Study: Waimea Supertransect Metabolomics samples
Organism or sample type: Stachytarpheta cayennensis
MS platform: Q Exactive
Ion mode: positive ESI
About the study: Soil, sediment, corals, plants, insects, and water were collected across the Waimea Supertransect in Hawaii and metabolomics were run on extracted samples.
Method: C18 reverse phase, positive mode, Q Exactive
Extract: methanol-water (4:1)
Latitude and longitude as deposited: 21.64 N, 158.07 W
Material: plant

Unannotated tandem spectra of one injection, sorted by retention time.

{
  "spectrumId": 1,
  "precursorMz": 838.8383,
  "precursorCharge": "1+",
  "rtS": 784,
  "msms": [[90.977,32],[158.964,47],[226.952,100],[294.939,5],[362.926,22],[430.914,16]]
}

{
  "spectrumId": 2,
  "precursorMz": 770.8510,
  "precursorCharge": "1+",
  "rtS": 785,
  "msms": [[90.977,36],[158.964,45],[226.952,100],[294.939,4],[362.926,18],[430.914,10]]
}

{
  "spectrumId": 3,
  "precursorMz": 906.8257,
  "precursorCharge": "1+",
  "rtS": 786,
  "msms": [[90.977,31],[158.964,44],[226.952,100],[294.939,3],[362.926,21],[430.914,15]]
}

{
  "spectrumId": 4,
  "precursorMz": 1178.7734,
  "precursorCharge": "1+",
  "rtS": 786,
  "msms": [[81.014,2],[90.977,27],[103.870,3],[146.052,3],[158.964,36],[198.804,3],[203.809,2],[226.952,100],[231.899,4],[362.928,16],[430.914,16],[453.393,3],[498.900,5],[722.869,3],[740.691,4],[1124.989,4]]
}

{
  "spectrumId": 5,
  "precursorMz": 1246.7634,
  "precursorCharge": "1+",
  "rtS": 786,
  "msms": [[80.030,4],[90.977,27],[158.964,33],[226.951,100],[310.972,5],[362.927,17],[430.914,17],[498.904,5],[831.796,5],[1030.248,5],[1119.412,5]]
}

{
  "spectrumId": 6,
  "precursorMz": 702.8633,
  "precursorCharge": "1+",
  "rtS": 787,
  "msms": [[90.977,39],[158.964,50],[226.952,100],[294.939,4],[362.926,19],[430.914,4]]
}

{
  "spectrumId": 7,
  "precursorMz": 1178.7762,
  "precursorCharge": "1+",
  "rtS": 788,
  "msms": [[90.977,24],[158.964,40],[226.952,100],[294.937,3],[309.383,4],[360.140,3],[362.927,18],[430.914,17],[511.674,3],[566.890,4],[1020.742,3]]
}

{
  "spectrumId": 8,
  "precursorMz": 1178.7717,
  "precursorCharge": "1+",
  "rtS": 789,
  "msms": [[76.013,3],[77.921,2],[90.977,25],[158.964,40],[214.165,3],[226.952,100],[229.994,3],[309.332,3],[362.927,19],[367.221,3],[430.915,16],[454.927,3],[498.904,5],[566.889,5],[590.774,3]]
}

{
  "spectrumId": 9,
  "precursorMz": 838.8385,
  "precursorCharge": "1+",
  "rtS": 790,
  "msms": [[90.977,30],[158.964,44],[226.952,100],[294.939,4],[362.926,22],[430.914,15]]
}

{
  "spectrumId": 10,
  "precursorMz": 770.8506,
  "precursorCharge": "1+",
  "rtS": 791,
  "msms": [[90.977,40],[158.964,50],[226.952,100],[294.938,4],[362.926,19],[430.914,11]]
}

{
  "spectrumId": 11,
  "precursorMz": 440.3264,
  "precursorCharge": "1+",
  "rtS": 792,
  "msms": [[158.034,13],[160.050,1],[199.073,2],[200.081,1],[305.281,13],[422.316,1],[440.326,100]]
}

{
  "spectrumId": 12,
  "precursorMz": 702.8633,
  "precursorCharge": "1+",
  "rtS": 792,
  "msms": [[90.977,38],[158.964,48],[226.951,100],[294.939,5],[362.926,17],[430.914,4]]
}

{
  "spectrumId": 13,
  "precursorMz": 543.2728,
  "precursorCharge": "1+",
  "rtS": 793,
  "msms": [[125.936,6],[135.003,1],[158.034,3],[181.024,5],[195.039,4],[197.019,4],[305.282,2],[371.102,1],[440.326,11],[461.298,1],[463.316,13],[479.311,6],[525.262,1],[543.273,100]]
}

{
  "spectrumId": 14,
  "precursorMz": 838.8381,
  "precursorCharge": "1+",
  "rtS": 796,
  "msms": [[90.977,28],[158.964,45],[226.952,100],[294.939,3],[362.926,21],[430.914,18],[498.898,2]]
}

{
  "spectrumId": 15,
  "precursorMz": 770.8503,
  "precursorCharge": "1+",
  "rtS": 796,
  "msms": [[90.977,36],[158.964,45],[226.951,100],[294.939,4],[362.926,20],[430.913,9]]
}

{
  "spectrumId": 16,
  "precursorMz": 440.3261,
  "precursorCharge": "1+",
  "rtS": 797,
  "msms": [[158.034,14],[160.050,2],[199.073,2],[305.281,11],[440.326,100]]
}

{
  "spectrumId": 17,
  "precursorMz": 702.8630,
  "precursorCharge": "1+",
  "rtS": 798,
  "msms": [[90.977,39],[158.964,50],[226.951,100],[294.939,4],[362.926,19],[430.915,4]]
}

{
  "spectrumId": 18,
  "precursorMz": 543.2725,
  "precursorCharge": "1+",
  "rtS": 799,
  "msms": [[125.936,7],[158.034,3],[181.024,6],[195.039,3],[197.019,5],[260.981,1],[305.281,2],[440.326,13],[461.300,1],[463.316,14],[479.311,7],[543.273,100]]
}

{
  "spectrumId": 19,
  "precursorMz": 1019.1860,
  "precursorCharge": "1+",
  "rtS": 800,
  "msms": [[90.977,5],[158.964,3],[226.953,4],[423.324,4],[440.327,3],[441.333,12],[463.316,5],[479.308,3],[499.059,2],[543.273,100],[611.260,8],[670.272,2],[679.248,18],[801.390,2],[829.044,2],[887.479,2]]
}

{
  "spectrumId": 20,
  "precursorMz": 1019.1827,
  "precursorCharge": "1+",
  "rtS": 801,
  "msms": [[90.977,3],[158.964,4],[226.951,4],[316.768,2],[367.865,2],[423.323,2],[440.325,5],[441.334,14],[463.313,3],[479.309,3],[543.273,100],[611.260,6],[679.245,13],[752.525,2]]
}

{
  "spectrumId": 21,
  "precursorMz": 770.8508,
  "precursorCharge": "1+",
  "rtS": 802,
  "msms": [[90.977,32],[158.964,46],[226.951,100],[294.939,4],[362.926,21],[430.914,8]]
}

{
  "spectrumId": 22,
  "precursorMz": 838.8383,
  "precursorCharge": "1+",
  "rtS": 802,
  "msms": [[90.977,30],[158.964,40],[226.951,100],[294.939,3],[362.926,21],[430.914,17]]
}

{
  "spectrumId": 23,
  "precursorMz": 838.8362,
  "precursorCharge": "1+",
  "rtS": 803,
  "msms": [[90.977,34],[158.964,47],[226.952,100],[294.939,5],[362.926,24],[430.914,18]]
}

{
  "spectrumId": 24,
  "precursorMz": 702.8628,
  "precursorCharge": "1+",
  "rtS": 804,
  "msms": [[90.977,39],[158.964,49],[226.951,100],[294.939,4],[362.926,16],[430.914,4]]
}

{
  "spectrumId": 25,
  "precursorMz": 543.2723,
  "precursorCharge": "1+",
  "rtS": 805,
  "msms": [[125.936,8],[135.003,1],[158.034,4],[181.024,6],[195.039,3],[197.018,4],[260.981,1],[305.281,1],[440.326,14],[461.303,1],[463.316,18],[479.311,10],[543.273,100]]
}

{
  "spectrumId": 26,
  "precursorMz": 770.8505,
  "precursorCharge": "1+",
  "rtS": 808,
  "msms": [[90.977,34],[158.964,48],[226.952,100],[294.938,3],[362.926,21],[430.915,8]]
}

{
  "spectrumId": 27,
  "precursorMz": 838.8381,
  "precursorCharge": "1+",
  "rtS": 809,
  "msms": [[90.977,31],[158.964,45],[226.951,100],[294.939,4],[362.926,20],[430.914,19],[498.900,2]]
}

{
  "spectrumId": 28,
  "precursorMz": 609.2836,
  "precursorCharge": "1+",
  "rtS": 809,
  "msms": [[83.050,3],[121.102,4],[142.939,100],[200.952,9],[461.294,2],[489.332,14],[541.258,23],[609.283,96]]
}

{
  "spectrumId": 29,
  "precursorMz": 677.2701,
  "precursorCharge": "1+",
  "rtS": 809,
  "msms": [[83.050,2],[121.101,2],[142.939,75],[489.334,8],[541.257,11],[609.283,100]]
}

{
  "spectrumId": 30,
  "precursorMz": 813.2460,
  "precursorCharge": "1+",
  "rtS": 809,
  "msms": [[90.977,5],[131.100,2],[142.939,47],[158.965,4],[160.858,3],[164.920,3],[226.952,4],[333.958,2],[422.774,3],[489.335,8],[541.257,21],[581.188,3],[609.284,100],[609.383,5],[677.262,5],[745.257,11]]
}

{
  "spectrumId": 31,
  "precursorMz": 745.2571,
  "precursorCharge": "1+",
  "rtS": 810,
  "msms": [[142.939,56],[461.300,2],[489.331,7],[541.256,22],[609.283,100],[745.254,2]]
}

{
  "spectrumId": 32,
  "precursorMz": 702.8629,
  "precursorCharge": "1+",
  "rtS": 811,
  "msms": [[90.977,42],[158.964,51],[226.951,100],[294.939,4],[362.926,17],[430.913,3]]
}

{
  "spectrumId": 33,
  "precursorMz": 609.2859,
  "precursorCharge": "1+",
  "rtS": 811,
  "msms": [[83.050,4],[125.936,4],[142.939,99],[181.023,2],[195.039,3],[197.019,2],[200.952,7],[303.266,2],[336.927,2],[438.309,7],[461.299,12],[477.295,4],[489.333,9],[541.257,100],[609.283,100]]
}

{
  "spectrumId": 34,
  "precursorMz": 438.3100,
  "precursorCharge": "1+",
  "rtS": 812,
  "msms": [[158.034,9],[160.050,1],[199.073,3],[200.080,1],[301.251,1],[303.266,18],[367.226,1],[410.313,1],[438.310,100]]
}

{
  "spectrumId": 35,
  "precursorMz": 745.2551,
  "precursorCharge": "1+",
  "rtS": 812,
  "msms": [[142.939,60],[200.952,2],[438.310,3],[461.301,4],[489.332,6],[541.257,53],[609.283,100]]
}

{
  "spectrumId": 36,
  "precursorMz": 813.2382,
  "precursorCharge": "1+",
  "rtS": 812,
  "msms": [[90.978,4],[139.077,2],[142.939,46],[158.964,4],[164.920,2],[226.951,3],[243.972,2],[381.674,2],[461.301,7],[489.333,7],[541.257,65],[564.932,3],[609.284,100],[633.070,2],[745.264,11]]
}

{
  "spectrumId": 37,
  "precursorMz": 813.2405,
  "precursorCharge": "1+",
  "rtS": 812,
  "msms": [[90.977,2],[91.952,3],[119.154,2],[125.936,3],[142.939,51],[158.964,3],[226.952,5],[232.257,2],[379.356,3],[438.312,4],[461.302,7],[477.295,3],[489.335,7],[541.257,75],[609.283,100],[677.267,4],[745.255,13]]
}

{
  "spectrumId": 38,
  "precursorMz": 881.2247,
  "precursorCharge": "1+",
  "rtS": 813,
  "msms": [[90.977,7],[142.939,42],[226.952,5],[227.891,3],[303.295,4],[461.299,5],[489.333,7],[541.258,71],[609.284,100],[677.263,4],[745.261,13],[751.451,4]]
}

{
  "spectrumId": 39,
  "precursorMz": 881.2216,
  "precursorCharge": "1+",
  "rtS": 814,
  "msms": [[142.938,42],[166.914,5],[226.951,9],[351.714,4],[368.320,4],[461.301,5],[538.918,4],[541.258,72],[609.285,100],[738.382,5],[745.254,12]]
}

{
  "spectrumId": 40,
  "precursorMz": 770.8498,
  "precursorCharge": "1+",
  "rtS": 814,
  "msms": [[90.977,33],[158.964,46],[226.951,100],[294.938,4],[362.926,18],[430.914,8]]
}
